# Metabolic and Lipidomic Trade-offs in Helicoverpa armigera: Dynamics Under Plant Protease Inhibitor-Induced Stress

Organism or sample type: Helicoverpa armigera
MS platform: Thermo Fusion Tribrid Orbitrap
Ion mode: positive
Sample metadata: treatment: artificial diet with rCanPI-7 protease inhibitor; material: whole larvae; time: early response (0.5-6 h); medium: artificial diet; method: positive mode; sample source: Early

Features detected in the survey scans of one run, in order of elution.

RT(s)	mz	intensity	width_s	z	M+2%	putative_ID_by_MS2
631	776.120	1.5e6	29	-	-
633	782.538	2.0e7	14	1	11
633	783.555	9.5e6	12	-	-
633	783.530	6.3e6	22	1	-
634	782.481	1.2e6	19	1	-
636	701.560	3.8e7	21	1	10	C39H77N2O6P [M+H]+
636	782.626	3.7e6	26	1	-
636	1184.342	2.2e6	24	2	-
636	782.637	2.1e6	17	-	-
636	731.572	1.8e6	22	-	-
636	702.508	1.7e6	19	-	-	C38H72NO8P [M+H]+
636	596.526	1.6e6	19	-	-	C36H70NO5+
639	793.558	2.5e6	26	2	-
641	626.536	2.2e6	17	1	-	C37H72NO6+
643	805.054	2.4e6	19	-	-
645	796.593	3.9e6	14	1	13
646	744.554	3.1e7	16	1	11	C41H78NO8P [M+H]+
646	661.528	2.4e7	12	1	9	C36H74N2O6P+
646	880.591	1.1e7	19	1	18	PI 36:2, C45H83O13P [M+NH4]+
646	652.552	7.5e6	17	1	12	C39H70O6 [M+NH4]+
646	1194.819	4.4e6	10	1	40
646	728.524	3.9e6	12	1	-
646	863.566	3.2e6	17	1	13
646	690.508	2.6e6	10	1	-
646	1196.336	1.8e6	10	2	-
646	492.478	1.5e6	10	1	-
646	820.527	1.5e6	21	1	-
646	603.535	1.4e6	19	1	-
646	766.559	1.3e6	14	1	-	C40H77O10P [M+NH4]+
646	612.593	1.2e6	12	1	-
646	1195.333	1.2e6	10	-	-
648	540.535	2.5e8	10	1	7	C34H70NO3+
648	804.552	4.7e7	17	1	12
648	808.586	5.8e6	14	1	12
648	778.536	2.4e6	10	1	-	C42H78NNaO8P+
648	534.488	2.3e6	12	1	-
648	510.488	1.8e6	10	1	-
648	766.537	1.8e6	10	1	-	C41H78NNaO8P+
648	657.506	1.7e6	9	1	-
648	872.538	1.4e6	12	1	-
650	770.570	2.2e7	14	1	13	C43H81NO8P+
650	792.550	1.4e6	9	-	-	C43H80NO8P [M+Na]+
650	595.513	1.2e6	38	-	-
652	724.529	2.8e6	14	1	-	C41H74NO7P [M+H]+
653	788.543	4.3e6	10	1	13	PS 36:2, C42H78NO10P [M+H]+
653	703.539	1.6e6	21	1	-
655	716.523	2.6e8	10	1	11	PE 34:2, C39H74NO8P [M+H]+
655	738.505	7.8e6	10	1	-	C39H74NO8P [M+Na]+
655	575.504	1.8e6	9	1	-
655	706.539	1.6e6	12	1	-	C38H76NO8P [M+H]+
655	804.613	1.3e6	9	1	-
657	724.572	2.7e6	15	1	49
657	725.557	2.5e6	14	1	18
658	703.576	1.7e8	12	1	10
660	742.539	2.5e8	14	1	11	PE 36:3, C41H76NO8P [M+H]+
660	764.521	6.0e6	12	1	-	C41H76NO8P [M+Na]+
660	733.585	2.3e6	15	1	-
662	732.554	2.7e7	12	1	11
662	715.576	4.8e6	12	1	8	SM 35:2;O2, C40H79N2O6P [M+H]+
664	745.586	1.6e7	14	1	15
664	769.560	1.8e6	15	-	-
664	628.551	1.3e6	8	1	-
664	601.519	1.3e6	19	-	-	C39H70O5 [M+H-H2O]+
664	766.540	1.2e6	12	1	-
665	758.570	8.6e8	17	1	12	C42H81NO8P+
665	780.553	1.2e7	32	1	-
667	654.567	1.7e6	15	-	-
670	632.525	4.8e6	12	1	-	DG 36:5, C39H66O5 [M+NH4]+
670	279.232	3.2e6	17	1	-	C18H31O2+
670	768.555	2.0e6	19	-	-
670	882.608	1.3e6	24	1	-	PI 36:1, C45H85O13P [M+NH4]+
672	784.586	1.1e9	22	1	13
672	785.545	3.6e6	20	1	-
672	518.493	3.2e6	13	1	-	C34H64NO2+
672	758.603	3.1e6	22	-	-
672	687.544	3.0e6	12	1	-
672	791.145	1.3e6	17	-	-
672	778.108	1.3e6	17	-	-
672	675.544	1.2e6	20	-	-	C37H76N2O6P+
674	784.553	6.1e6	20	1	16
674	784.629	5.5e6	25	1	14
674	784.531	2.9e6	20	1	-
674	798.609	2.3e6	13	1	-
674	784.653	1.4e6	22	1	-
674	706.595	1.3e6	20	-	-
675	784.641	2.9e6	20	1	28
675	796.079	1.6e6	19	-	-
675	783.072	1.5e6	20	-	-
677	730.539	9.6e6	13	1	-	C40H77NO8P+
677	808.586	2.4e6	13	-	-
679	705.592	2.7e6	15	-	-
680	795.576	1.9e6	19	-	-
682	806.567	2.0e7	24	1	8
682	810.601	1.9e7	17	1	15	C46H84NO8P [M+H]+
682	807.070	1.2e6	10	-	-
682	612.593	1.2e6	12	1	-
682	1185.349	1.2e6	20	2	-
684	747.573	4.7e6	12	1	-
684	700.528	1.5e6	12	1	-	PE O-34:3, C39H74NO7P [M+H]+
685	582.509	3.6e6	14	1	-
685	750.545	1.9e6	12	1	-
687	718.539	5.9e7	10	1	10
687	729.560	1.2e6	8	-	-
689	747.601	2.0e7	12	1	13	C41H84N2O7P+
689	802.597	2.2e6	10	1	-
690	726.544	3.2e7	10	1	-	C41H77NO7P+
690	689.560	1.8e7	8	1	9
690	717.591	1.7e7	17	1	11	SM 35:1;O2, C40H81N2O6P [M+H]+
690	538.520	1.2e7	10	1	5
690	562.520	6.8e6	12	1	11
690	752.559	6.4e6	8	1	11
690	520.509	5.2e6	12	1	8
690	728.604	2.6e6	8	-	-
690	741.524	1.2e6	12	-	-
690	640.625	1.2e6	12	1	-
692	729.591	1.1e8	17	1	12	C41H82N2O6P+
692	751.573	3.2e6	17	1	87	C41H81N2NaO6P+
694	759.600	4.0e6	19	1	13
696	744.555	2.1e8	15	1	10
696	608.525	6.9e6	17	1	7
697	634.541	1.7e8	12	1	10
697	770.570	7.6e6	17	1	-	C43H81NO8P+
697	617.515	5.3e6	12	1	9
697	599.504	1.7e6	12	1	-
697	337.274	1.7e6	10	1	-
699	772.586	6.5e7	17	1	13	C43H82NO8P [M+H]+
699	728.560	1.8e7	14	-	-	C41H79NO7P+
699	639.496	8.5e6	12	1	12
699	766.536	5.9e6	19	1	13
701	279.232	8.7e6	14	1	3	C18H31O2+
701	490.426	6.6e6	12	1	6	C31H56NO3+
701	473.399	2.4e6	10	1	-	alpha-TOCHOPHERYL ACETATE, C31H52O3 [M+H]+
701	752.604	1.9e6	12	1	17
701	788.619	1.8e6	7	1	-	PC 36:1, C44H86NO8P [M+H]+
702	568.567	1.0e8	10	1	8	C36H74NO3+
702	798.601	5.3e6	15	1	13	C45H85NO8P+
702	794.567	1.4e6	14	-	-
704	749.618	2.4e6	12	1	14
704	596.526	1.9e6	12	1	-
706	537.536	1.4e6	12	1	-
707	760.586	3.6e8	17	1	12	C42H82NO8P [M+H]+
707	734.570	9.1e6	12	1	15
709	594.582	5.5e6	19	1	9	C38H76NO3+
711	663.454	8.6e7	14	1	10
711	680.481	6.7e7	14	1	11
711	685.436	1.8e6	12	1	-
711	582.546	1.6e6	15	-	-
711	564.535	1.2e6	12	1	-
713	546.525	5.8e6	15	1	9	C36H68NO2+
713	753.589	5.3e6	14	1	11	C41H83N2NaO6P+
713	762.618	1.9e6	17	-	-
714	731.607	2.0e8	17	1	11	C41H84N2O6P+
714	786.644	1.7e6	10	-	-
716	773.617	1.1e7	20	1	-
716	743.607	4.2e6	17	1	-	SM 37:2;O2, C42H83N2O6P [M+H]+
718	728.560	8.1e7	14	1	12	C41H79NO7P+
718	750.541	3.1e6	14	1	-
718	761.618	2.5e6	14	-	-
718	787.647	1.6e6	24	-	-
718	797.591	1.2e6	9	2	-
719	786.568	5.0e6	25	1	12
721	786.602	7.8e8	25	1	13	C44H85NO8P+
721	812.617	2.8e7	29	1	15	C46H87NO8P+
721	787.561	2.8e6	22	1	-
721	650.536	2.0e6	12	1	-	C39H68O6 [M+NH4]+
721	676.551	1.9e6	12	1	-	C41H70O6 [M+NH4]+
723	575.504	1.9e6	17	1	-	C37H68O5 [M+H-H2O]+
724	610.541	5.8e7	14	1	8
724	746.570	3.4e7	15	1	13
724	730.576	2.7e7	15	1	10	C41H81NO7P+
724	337.274	2.6e6	14	1	-	C21H37O3+
724	313.274	1.5e6	14	1	-
726	636.557	1.8e8	12	1	10	DG 36:3, C39H70O5 [M+NH4]+
726	641.512	8.2e6	24	1	11	C39H70O5 [M+Na]+
726	601.519	4.0e6	12	1	6
726	619.530	3.8e6	12	1	11
726	615.496	3.7e6	19	1	7
726	339.289	2.0e6	12	1	-	C21H39O3+
726	786.547	2.0e6	22	1	16
726	768.552	1.7e6	15	1	-
726	584.562	1.7e6	12	1	-
726	600.520	1.3e6	15	-	-
730	754.575	8.7e6	15	1	-	C43H81NO7P+
730	548.540	7.9e6	12	1	9
730	590.551	4.1e6	14	1	-
731	566.551	2.3e7	12	1	4	C36H72NO3+
731	588.533	1.9e6	17	1	-
731	640.624	1.5e6	12	1	-
733	733.622	1.0e7	12	1	12	SM 36:0;O2, C41H85N2O6P [M+H]+
736	774.602	2.6e7	18	1	12
736	775.633	1.5e7	17	1	-
736	808.583	1.5e7	34	1	13
736	742.575	4.7e6	14	1	-	C42H81NO7P+
740	624.557	3.2e6	14	1	-	DG 35:2, C38H70O5 [M+NH4]+
740	796.583	1.2e6	14	-	-
740	876.571	1.1e6	21	1	-
742	745.622	2.4e7	19	1	11	SM 37:1;O2, C42H85N2O6P [M+H]+
742	744.591	1.9e6	12	1	-
742	767.604	1.3e6	12	1	-
743	757.622	1.8e7	23	1	-	C43H85N2O6P [M+H]+
743	565.567	2.9e6	14	1	7
743	788.634	2.1e6	16	-	-
743	752.558	1.3e6	11	-	-
745	652.552	1.8e7	13	1	10	C39H74NO6+
745	591.497	3.0e6	11	1	6
745	610.577	2.4e6	15	1	16	C38H76NO4+
745	293.247	2.2e6	15	1	-	C19H33O2+
745	604.567	1.7e6	13	1	12
745	657.507	1.7e6	7	1	12
745	1160.004	1.6e6	5	1	-
745	592.567	1.5e6	15	1	-
745	551.504	1.4e6	11	-	-
747	678.567	3.9e6	13	1	13	C41H72O6 [M+NH4]+
747	574.556	3.3e6	15	1	8	C38H72NO2+
747	586.541	3.2e6	13	1	8	DG 32:0, C35H68O5 [M+NH4]+
747	1186.019	3.2e6	9	1	27
747	580.567	2.5e6	13	1	9	C37H74NO3+
747	688.609	1.7e6	16	1	12
749	596.598	1.1e8	13	1	9	C38H78NO3+
749	617.512	7.3e6	15	1	9	C37H70NaO5+
749	313.274	1.4e6	13	1	-
751	756.591	4.8e7	13	1	-	C43H83NO7P+
751	612.557	3.5e7	11	1	9	DG 34:1, C37H70O5 [M+NH4]+
751	800.617	1.6e7	22	1	14	C45H86NO8P [M+H]+
751	732.591	5.2e6	13	1	9
751	770.607	3.4e6	22	1	12
751	339.289	3.4e6	11	1	-	C21H39O3+
751	577.519	2.0e6	11	1	-
751	595.531	1.4e6	11	1	-
752	638.572	7.7e7	13	1	10
752	643.528	8.9e6	17	1	10
752	928.761	4.7e6	18	1	-
752	778.573	2.6e6	17	1	-
752	603.535	2.2e6	13	1	9
752	777.649	2.0e6	17	1	14
752	621.546	1.6e6	13	1	-
752	782.667	1.4e6	11	1	16
756	622.614	1.1e7	17	1	11	C40H80NO3+
756	664.588	3.0e6	13	1	-	DG 38:3, C41H74O5 [M+NH4]+
756	789.645	1.7e6	11	-	-
756	612.593	1.5e6	15	1	9
758	758.606	2.0e7	15	1	10
758	780.590	1.3e6	18	1	-	C43H84NNaO7P+
760	930.776	7.4e6	35	-	-	C57H104NO8+
760	628.552	2.7e6	16	1	10	TG 34:0, C37H70O6 [M+NH4]+
760	618.583	2.5e6	13	1	11
762	762.602	1.2e7	18	1	11	PC 34:0, C42H84NO8P [M+H]+
762	935.732	3.5e6	35	1	-
762	788.574	1.6e6	14	1	-
762	790.649	1.6e6	16	-	-
762	788.583	1.2e6	18	1	-
764	788.617	2.3e8	18	1	12	C44H86NO8P [M+H]+
764	801.648	7.0e6	15	1	-
764	594.583	5.3e6	13	1	-
764	576.572	1.5e6	11	1	10
769	759.638	4.5e7	16	1	12	SM 38:1;O2, C43H87N2O6P [M+H]+
769	810.599	1.2e7	16	1	-	C44H86NNaO8P+
769	772.623	1.0e7	20	1	12	C44H87NO7P+
769	781.621	3.8e6	13	1	14
769	654.568	2.2e6	15	1	10	C39H72O6 [M+NH4]+
769	878.587	1.8e6	15	1	17
771	771.638	1.8e6	20	1	-	SM 39:2;O2, C44H87N2O6P [M+H]+
773	840.648	4.6e6	19	1	15
773	696.593	2.3e6	13	1	11
776	619.528	5.6e6	13	1	9
776	579.535	3.1e6	11	1	9
776	836.615	2.2e6	28	1	-
776	680.583	1.3e6	11	1	9	C41H74O6 [M+NH4]+
776	638.608	1.2e6	13	1	-
778	814.633	3.7e7	22	1	14	C46H88NO8P [M+H]+
778	640.588	9.9e6	11	1	10	DG 36:1, C39H74O5 [M+NH4]+
778	614.572	7.6e6	11	1	8	DG 34:0, C37H72O5 [M+NH4]+
778	906.777	4.7e6	34	1	-	C55H104NO8+
778	931.780	4.5e6	35	-	-
778	904.761	4.4e6	17	1	-	C55H98O8 [M+NH4]+
778	911.732	3.0e6	32	1	-
780	932.792	1.1e7	15	1	-	C57H106NO8+
780	937.747	6.5e6	15	1	-
780	645.544	2.8e6	15	1	12
780	909.716	1.9e6	21	1	-
782	913.769	4.9e6	11	-	-
782	760.622	2.3e6	15	1	8	C43H87NO7P+
782	784.622	1.2e6	15	1	-
784	666.604	3.3e6	13	1	9	DG 38:2, C41H76O5 [M+NH4]+
786	656.583	3.3e6	17	1	8	TG 36:0, C39H74O6 [M+NH4]+
786	762.657	1.7e6	23	1	5
786	671.559	1.2e6	13	1	10	C41H76O5 [M+Na]+
788	624.630	4.7e7	15	1	10
788	803.664	3.3e6	21	1	-
791	915.705	3.4e6	11	1	-
791	798.638	2.0e6	39	1	-	C46H88NO7P [M+H]+
793	910.750	8.3e6	15	1	-	C57H100NO7+
793	802.633	4.7e6	21	1	12	PC 37:1, C45H88NO8P [M+H]+
793	884.735	1.9e6	19	1	-
795	773.654	3.3e6	19	1	-	SM 39:1;O2, C44H89N2O6P [M+H]+
795	913.746	1.8e6	13	1	14
795	698.609	1.3e6	11	1	11
797	647.460	9.8e7	11	1	11
799	939.762	2.2e6	15	1	17
801	814.671	1.6e7	11	1	18
801	785.654	4.3e6	17	1	-
801	934.808	4.1e6	15	1	21
801	908.793	2.6e6	15	1	18
803	872.735	1.5e6	11	1	-
803	834.719	1.2e6	15	1	-
805	860.735	8.5e6	13	1	-
805	642.604	3.9e6	11	1	8	DG 36:0, C39H76O5 [M+NH4]+
805	647.558	3.1e6	11	1	11
805	865.690	2.5e6	11	1	-
805	607.567	1.2e6	11	1	10
806	891.706	3.0e6	19	1	-
806	668.620	1.2e6	9	1	-	DG 38:1, C41H78O5 [M+NH4]+
808	886.751	1.3e7	17	1	-
810	912.767	7.6e7	13	1	-
810	917.720	1.8e7	13	1	-
810	939.779	3.8e6	13	1	-
810	933.695	1.4e6	13	1	-
814	684.614	2.1e6	15	1	12	TG 38:0, C41H78O6 [M+NH4]+
814	699.596	1.6e6	11	1	12
816	874.751	3.5e6	17	1	-
821	787.670	2.8e6	22	1	-
823	816.648	7.3e6	22	1	15	PC 38:1, C46H90NO8P [M+H]+
823	867.706	2.2e6	13	1	-
823	836.735	2.2e6	13	1	-
825	862.750	1.0e7	15	1	-
825	935.711	1.3e6	19	1	-
827	914.782	1.5e8	13	1	-
827	888.766	1.1e8	11	1	-	C55H102NO7+
827	919.736	2.0e7	19	1	-
827	893.721	1.3e7	13	1	-
827	941.793	4.9e6	17	1	18
827	884.735	1.9e6	13	1	-
829	914.728	1.2e6	11	1	18
832	812.656	6.8e7	11	1	18
832	795.629	5.2e6	11	1	18
832	817.611	4.1e6	11	1	19
832	839.667	2.0e6	11	1	14
832	892.740	1.5e6	10	1	-
834	876.766	3.9e6	13	1	-
834	800.654	2.2e6	31	1	15
834	712.646	1.3e6	13	1	10	TG 40:0, C43H82O6 [M+NH4]+
836	902.781	2.6e6	17	1	-
836	838.750	1.3e6	13	1	15	C51H100NO7+
838	764.677	1.7e6	13	1	-
842	921.751	1.3e7	16	1	-
842	895.736	1.2e7	13	1	-
842	816.708	1.2e7	13	1	19
842	842.664	4.1e6	26	1	14	PC 40:2, C48H92NO8P [M+H]+
842	943.809	3.5e6	18	1	13
842	886.751	3.0e6	13	1	-	C53H101NNaO7+
842	790.692	2.9e6	19	1	-	TG 46:3, C49H88O6 [M+NH4]+
842	869.721	1.7e6	19	1	-
842	860.735	1.5e6	11	1	-
844	890.782	1.2e8	13	1	-	C55H104NO7+
844	916.796	1.2e8	15	1	-
844	864.766	1.3e7	13	1	-
845	868.740	2.3e7	13	1	-	TG 52:6, C55H94O6 [M+NH4]+
845	842.724	1.3e7	16	1	-
845	942.814	1.9e6	14	-	-
847	894.755	4.9e7	13	1	-
849	899.711	3.5e6	11	1	-
849	873.695	1.5e6	13	1	-
851	778.693	2.2e6	14	1	-	TG 45:2, C48H88O6 [M+NH4]+
851	878.782	2.0e6	18	1	-
853	830.724	9.3e6	14	1	-	TG 49:4, C52H92O6 [M+NH4]+
853	804.709	3.7e6	13	1	-	TG 47:3, C50H90O6 [M+NH4]+
853	904.797	3.1e6	16	1	-
854	882.756	7.6e6	11	1	21	TG 53:6, C56H96O6 [M+NH4]+
854	897.751	5.0e6	5	1	-
854	923.766	4.6e6	9	1	-
854	861.695	2.0e6	7	1	-
854	740.677	1.2e6	11	1	-
856	892.797	5.4e7	12	1	18
856	856.740	3.0e7	9	1	-	TG 51:5, C54H94O6 [M+NH4]+
856	792.708	2.3e7	9	1	14
856	866.782	7.2e6	11	1	20	C53H104NO7+
856	766.693	3.1e6	9	1	15	TG 44:1, C47H88O6 [M+NH4]+
856	823.680	1.3e6	9	-	-
856	930.813	1.2e6	14	1	-
858	844.739	2.2e8	12	1	-	TG 50:4, C53H94O6 [M+NH4]+
858	918.812	5.2e7	16	1	22	C57H104O7 [M+NH4]+
858	818.724	3.2e7	14	1	-
858	849.695	5.5e6	7	1	24
858	875.711	3.2e6	16	1	-
858	862.750	2.1e6	14	1	-
858	821.734	1.2e6	12	-	-	C50H97N2O6+
860	202.078	1.3e6	10	-	-
860	879.745	1.3e6	12	-	-
861	896.729	5.6e6	10	1	-
863	896.770	1.1e9	12	1	-
863	870.755	1.4e8	14	1	-
863	897.720	3.5e6	10	-	-
863	880.718	3.0e6	12	1	23
863	224.191	2.2e6	12	-	-
863	901.783	1.7e6	9	-	-
863	224.195	1.4e6	14	-	-
863	224.441	1.3e6	12	-	-
863	880.749	1.3e6	10	-	-
863	922.785	1.2e6	12	-	-
863	880.797	1.2e6	7	1	-
